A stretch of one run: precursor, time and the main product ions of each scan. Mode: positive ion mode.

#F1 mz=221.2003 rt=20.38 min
151.1254 9
161.0863 29
161.9614 12
163.0761 20
164.1715 14
175.0590 27
177.0526 6
179.0607 8
203.0321 100
204.1978 10

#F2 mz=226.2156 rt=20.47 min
100.0416 39
123.1040 10
140.9822 29
150.1744 22
166.0930 78
167.0907 100
168.1028 6
169.1280 7
208.0680 43
209.1202 14

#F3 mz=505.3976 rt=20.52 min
420.9530 11
429.1520 8
431.2030 13
445.1796 30
447.2531 22
469.4529 12
470.1708 7
487.2634 66
488.2556 35
496.9696 100

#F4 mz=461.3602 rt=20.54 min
85.0727 53
99.0621 47
141.0186 94
148.9875 15
155.0268 65
289.0943 100
303.1247 97
307.2139 44
321.1377 34
443.3962 13

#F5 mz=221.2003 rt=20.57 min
151.0404 12
161.1230 44
163.1023 12
165.0317 19
175.1488 24
179.0977 31
180.0396 14
193.1444 34
203.1258 100
204.0222 13

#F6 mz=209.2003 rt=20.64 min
135.1370 9
139.1532 12
148.9341 40
151.0955 9
152.0579 17
153.0427 11
167.0247 41
182.1465 38
191.0299 100
192.1367 12

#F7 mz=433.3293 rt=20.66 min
99.0823 18
127.0302 71
140.9793 87
148.9793 22
275.1717 91
289.0315 100
293.1711 25
307.1425 20
415.2834 35
416.2543 31

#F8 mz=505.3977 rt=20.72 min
375.2769 10
431.3328 16
445.1333 46
447.2749 22
459.4028 12
469.1769 16
487.3419 100
488.4088 49
496.7980 100
497.4271 39

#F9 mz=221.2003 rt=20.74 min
109.0082 9
136.1430 13
161.1325 26
163.0213 26
165.0242 13
175.1339 20
179.1996 32
193.1591 27
203.1031 100
204.1172 11

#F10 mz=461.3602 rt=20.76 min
85.0844 45
99.0313 51
141.0884 98
148.9499 14
155.0767 71
289.1801 100
303.1226 93
307.2054 41
321.2159 32
443.4069 12

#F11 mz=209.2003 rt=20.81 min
108.9859 10
135.0293 11
139.1087 13
148.9311 74
151.0718 11
152.1095 13
166.9242 43
182.1371 37
191.0518 100
192.1915 15

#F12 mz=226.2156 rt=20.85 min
123.1571 12
141.1241 23
150.1381 23
166.0616 80
167.0945 100
168.1699 10
169.1419 6
180.2187 6
208.2131 46
209.1800 10

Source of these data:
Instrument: LTQ Velos ETD
Study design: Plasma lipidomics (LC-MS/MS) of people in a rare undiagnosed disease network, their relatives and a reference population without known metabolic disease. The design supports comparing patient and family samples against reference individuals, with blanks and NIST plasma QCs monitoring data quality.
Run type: blank
Method: LC-MS/MS lipidomics positive mode
Data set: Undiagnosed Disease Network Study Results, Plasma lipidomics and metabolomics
